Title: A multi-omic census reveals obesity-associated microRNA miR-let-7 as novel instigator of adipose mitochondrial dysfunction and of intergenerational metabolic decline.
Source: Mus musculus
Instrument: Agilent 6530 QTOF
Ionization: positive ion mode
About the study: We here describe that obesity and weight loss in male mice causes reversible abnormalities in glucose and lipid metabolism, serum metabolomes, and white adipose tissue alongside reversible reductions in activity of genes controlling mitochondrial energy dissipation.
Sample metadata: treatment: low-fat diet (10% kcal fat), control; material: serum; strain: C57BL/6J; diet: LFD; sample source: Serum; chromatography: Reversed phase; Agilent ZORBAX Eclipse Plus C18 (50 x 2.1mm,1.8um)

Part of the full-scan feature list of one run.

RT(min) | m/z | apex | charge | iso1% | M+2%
8.54 | 450.323 | 7.0e2 | - | - | -
8.54 | 293.175 | 3.9e3 | - | - | -
8.54 | 71.086 | 3.6e3 | - | - | -
8.54 | 405.300 | 1.0e3 | - | - | -
8.55 | 447.347 | 2.2e3 | - | - | -
8.55 | 422.326 | 1.9e3 | - | - | -
8.55 | 340.363 | 1.6e3 | - | - | -
8.55 | 766.532 | 8.7e2 | - | - | -
8.55 | 121.168 | 8.1e2 | - | - | -
8.56 | 217.105 | 1.5e3 | - | - | -
8.56 | 249.207 | 1.5e3 | - | - | -
8.56 | 435.327 | 8.8e2 | - | - | -
8.57 | 352.336 | 9.2e2 | - | - | -
8.57 | 158.154 | 7.2e2 | - | - | -
8.58 | 227.124 | 1.6e3 | - | - | -
8.58 | 417.296 | 1.5e3 | - | - | -
8.58 | 65.020 | 8.4e2 | - | - | -
8.58 | 861.610 | 9.3e2 | - | - | -
8.58 | 678.470 | 7.6e2 | - | - | -
8.58 | 601.441 | 7.1e2 | 2 | 59 | -
8.58 | 90.936 | 7.0e2 | - | - | -
8.59 | 663.453 | 1.2e3 | - | - | -
8.59 | 261.129 | 7.8e2 | - | - | -
8.60 | 276.169 | 1.3e3 | - | - | -
8.60 | 770.860 | 9.0e2 | - | - | -
8.60 | 195.121 | 7.4e2 | - | - | -
8.60 | 943.992 | 1.2e3 | - | - | -
8.60 | 722.502 | 9.1e2 | - | - | -
8.61 | 435.334 | 1.0e3 | - | - | -
8.61 | 407.208 | 7.6e2 | - | - | -
8.62 | 340.359 | 2.0e3 | 1 | 28 | -
8.62 | 158.962 | 1.6e3 | - | - | -
8.62 | 57.071 | 1.5e3 | - | - | -
8.62 | 441.461 | 1.1e3 | - | - | -
8.62 | 634.449 | 7.5e2 | - | - | -
8.62 | 405.296 | 1.2e3 | - | - | -
8.63 | 391.288 | 1.3e3 | - | - | -
8.63 | 455.298 | 1.9e3 | - | - | -
8.63 | 485.190 | 1.2e3 | - | - | -
8.63 | 473.264 | 8.4e2 | - | - | -
8.63 | 471.259 | 8.0e2 | - | - | -
8.64 | 434.331 | 3.8e3 | - | - | -
8.64 | 447.342 | 2.2e3 | - | - | -
8.64 | 64.081 | 9.6e2 | - | - | -
8.64 | 999.689 | 8.7e2 | - | - | -
8.65 | 501.164 | 8.9e2 | - | - | -
8.65 | 100.183 | 7.4e2 | - | - | -
8.65 | 121.168 | 7.1e2 | - | - | -
8.65 | 448.350 | 8.6e2 | - | - | -
8.65 | 124.087 | 7.5e2 | - | - | -
8.66 | 770.852 | 1.1e3 | - | - | -
8.66 | 65.018 | 7.4e2 | - | - | -
8.66 | 167.032 | 6.9e2 | - | - | -
8.67 | 147.079 | 9.0e2 | - | - | -
8.67 | 104.107 | 1.3e3 | - | - | -
8.68 | 276.167 | 1.2e3 | - | - | -
8.68 | 294.940 | 1.1e3 | - | - | -
8.68 | 352.340 | 1.0e3 | - | - | -
8.68 | 360.339 | 8.4e2 | - | - | -
8.68 | 406.203 | 1.7e3 | - | - | -
8.68 | 103.131 | 9.0e2 | - | - | -
8.68 | 274.274 | 7.1e2 | - | - | -
8.69 | 838.830 | 8.1e2 | - | - | -
8.69 | 722.512 | 7.9e2 | - | - | -
8.70 | 294.181 | 8.7e2 | - | - | -
8.70 | 998.692 | 7.1e2 | - | - | -
8.71 | 145.076 | 1.9e3 | - | - | -
8.71 | 217.103 | 1.2e3 | - | - | -
8.71 | 861.632 | 8.9e2 | - | - | -
8.72 | 261.132 | 8.5e2 | - | - | -
8.72 | 974.805 | 7.1e2 | - | - | -
8.72 | 352.336 | 7.1e2 | - | - | -
8.73 | 383.206 | 1.3e3 | - | - | -
8.73 | 438.503 | 9.5e2 | - | - | -
8.73 | 229.271 | 7.9e2 | - | - | -
8.74 | 362.927 | 1.8e3 | - | - | -
8.74 | 391.285 | 1.5e3 | - | - | -
8.74 | 770.849 | 8.5e2 | - | - | -
8.74 | 861.618 | 7.6e2 | - | - | -
8.74 | 458.286 | 1.3e3 | - | - | -
8.74 | 435.337 | 9.1e2 | - | - | -
8.75 | 722.505 | 1.0e3 | - | - | -
8.75 | 131.162 | 7.0e2 | - | - | -
8.75 | 468.417 | 2.4e3 | 1 | 43 | -
8.75 | 455.308 | 1.7e3 | 1 | 39 | -
8.75 | 114.067 | 1.2e3 | - | - | -
8.75 | 452.397 | 7.2e2 | - | - | -
8.76 | 274.271 | 7.7e2 | - | - | -
8.76 | 513.394 | 7.7e2 | - | - | -
8.76 | 195.125 | 7.6e2 | - | - | -
8.76 | 408.369 | 7.0e2 | - | - | -
8.76 | 447.347 | 2.2e3 | - | - | -
8.77 | 452.394 | 8.5e2 | - | - | -
8.78 | 150.026 | 1.2e3 | - | - | -
8.78 | 894.494 | 7.3e2 | - | - | -
8.78 | 294.178 | 8.9e2 | - | - | -
8.78 | 341.357 | 8.6e2 | - | - | -
8.78 | 100.183 | 7.3e2 | - | - | -
8.78 | 273.167 | 7.1e2 | - | - | -
8.79 | 448.345 | 9.1e2 | - | - | -
8.79 | 598.628 | 7.0e2 | - | - | -
8.79 | 145.079 | 2.0e3 | - | - | -
8.79 | 405.298 | 1.2e3 | - | - | -
8.79 | 407.203 | 7.0e2 | - | - | -
8.80 | 276.171 | 1.1e3 | - | - | -
8.80 | 999.697 | 8.0e2 | 1 | 67 | -
8.80 | 455.304 | 1.8e3 | - | - | -
8.80 | 473.269 | 7.6e2 | - | - | -
8.80 | 178.120 | 7.3e2 | - | - | -
8.81 | 417.300 | 1.7e3 | - | - | -
8.81 | 678.476 | 9.2e2 | - | - | -
8.81 | 195.122 | 8.1e2 | - | - | -
8.81 | 349.237 | 7.6e2 | - | - | -
8.82 | 342.375 | 1.3e3 | - | - | -
8.83 | 103.132 | 9.6e2 | - | - | -
8.84 | 145.078 | 2.1e3 | - | - | -
8.84 | 810.556 | 8.6e2 | - | - | -
8.84 | 270.980 | 7.2e2 | - | - | -
8.85 | 452.515 | 1.1e3 | - | - | -
8.86 | 276.168 | 1.2e3 | - | - | -
8.86 | 838.835 | 9.2e2 | - | - | -
8.86 | 455.310 | 1.8e3 | - | - | -
8.86 | 263.075 | 7.2e2 | - | - | -
8.87 | 496.417 | 7.4e2 | - | - | -
8.87 | 147.109 | 7.1e2 | - | - | -
8.87 | 261.134 | 1.0e3 | - | - | -
8.87 | 349.233 | 7.8e2 | - | - | -
8.88 | 349.239 | 1.0e3 | - | - | -
8.88 | 147.080 | 1.0e3 | - | - | -
8.88 | 128.153 | 7.5e2 | - | - | -
8.88 | 664.459 | 7.5e2 | - | - | -
8.88 | 298.349 | 7.4e2 | - | - | -
8.89 | 425.217 | 1.3e3 | - | - | -
8.89 | 403.236 | 9.0e2 | - | - | -
8.89 | 273.169 | 8.2e2 | - | - | -
8.89 | 943.992 | 2.0e3 | - | - | -
8.90 | 455.307 | 1.7e3 | - | - | -
8.90 | 368.425 | 9.6e2 | - | - | -
8.91 | 403.231 | 1.1e3 | - | - | -
8.91 | 426.305 | 7.4e2 | - | - | -
8.91 | 229.272 | 7.3e2 | - | - | -
8.92 | 766.529 | 8.0e2 | - | - | -
8.92 | 273.167 | 7.6e2 | - | - | -
8.92 | 100.187 | 7.3e2 | - | - | -
8.92 | 184.988 | 7.1e2 | - | - | -
8.92 | 158.964 | 1.6e3 | - | - | -
8.92 | 672.522 | 9.4e2 | - | - | -
8.94 | 722.506 | 1.1e3 | - | - | -
8.94 | 352.340 | 9.2e2 | - | - | -
8.94 | 406.304 | 7.1e2 | - | - | -
8.95 | 150.026 | 9.8e2 | - | - | -
8.95 | 257.302 | 8.7e2 | - | - | -
8.95 | 391.286 | 1.5e3 | - | - | -
8.95 | 100.156 | 1.5e3 | - | - | -
8.95 | 838.839 | 8.7e2 | - | - | -
8.95 | 360.339 | 8.2e2 | - | - | -
8.95 | 685.435 | 7.6e2 | - | - | -
8.96 | 227.125 | 1.7e3 | - | - | -
8.96 | 405.300 | 1.5e3 | - | - | -
8.96 | 628.502 | 1.4e3 | - | - | -
8.96 | 678.480 | 8.5e2 | - | - | -
8.96 | 271.153 | 7.9e2 | - | - | -
8.96 | 664.462 | 7.0e2 | - | - | -
8.96 | 480.235 | 1.5e3 | - | - | -
8.96 | 270.980 | 7.2e2 | - | - | -
8.97 | 443.305 | 1.6e3 | - | - | -
8.97 | 584.476 | 1.2e3 | 1 | 43 | -
8.97 | 861.610 | 7.8e2 | - | - | -
8.97 | 430.913 | 2.2e3 | - | - | -
8.97 | 294.939 | 1.1e3 | - | - | -
8.98 | 217.106 | 1.8e3 | - | - | -
8.98 | 261.135 | 9.4e2 | - | - | -
8.98 | 304.300 | 7.4e2 | - | - | -
8.99 | 485.191 | 1.6e3 | 1 | 37 | -
8.99 | 435.340 | 1.0e3 | - | - | -
8.99 | 121.170 | 1.0e3 | - | - | -
8.99 | 393.297 | 8.9e2 | - | - | -
8.99 | 446.889 | 7.7e2 | - | - | -
8.99 | 459.279 | 7.6e2 | - | - | -
9.00 | 540.446 | 2.0e3 | 1 | 35 | -
9.00 | 147.077 | 1.1e3 | - | - | -
9.00 | 501.163 | 1.0e3 | - | - | -
9.00 | 426.312 | 9.1e2 | - | - | -
9.00 | 147.984 | 1.3e3 | - | - | -
9.00 | 178.123 | 7.5e2 | - | - | -
9.01 | 501.377 | 1.0e3 | - | - | -
9.01 | 702.870 | 1.0e3 | - | - | -
9.01 | 364.344 | 1.5e3 | - | - | -
9.01 | 261.132 | 1.1e3 | - | - | -
9.01 | 685.442 | 8.1e2 | - | - | -
9.02 | 457.341 | 2.5e3 | - | - | -
9.02 | 413.323 | 2.2e3 | - | - | -
9.02 | 452.395 | 2.0e3 | 1 | 41 | -
9.02 | 408.367 | 1.9e3 | 1 | 38 | -
9.02 | 121.140 | 1.8e3 | - | - | -
9.02 | 496.422 | 1.6e3 | 1 | 45 | -
9.02 | 195.126 | 7.9e2 | - | - | -
9.02 | 135.002 | 7.4e2 | - | - | -
9.02 | 894.482 | 7.3e2 | 1 | 52 | -
9.02 | 257.304 | 1.0e3 | - | - | -
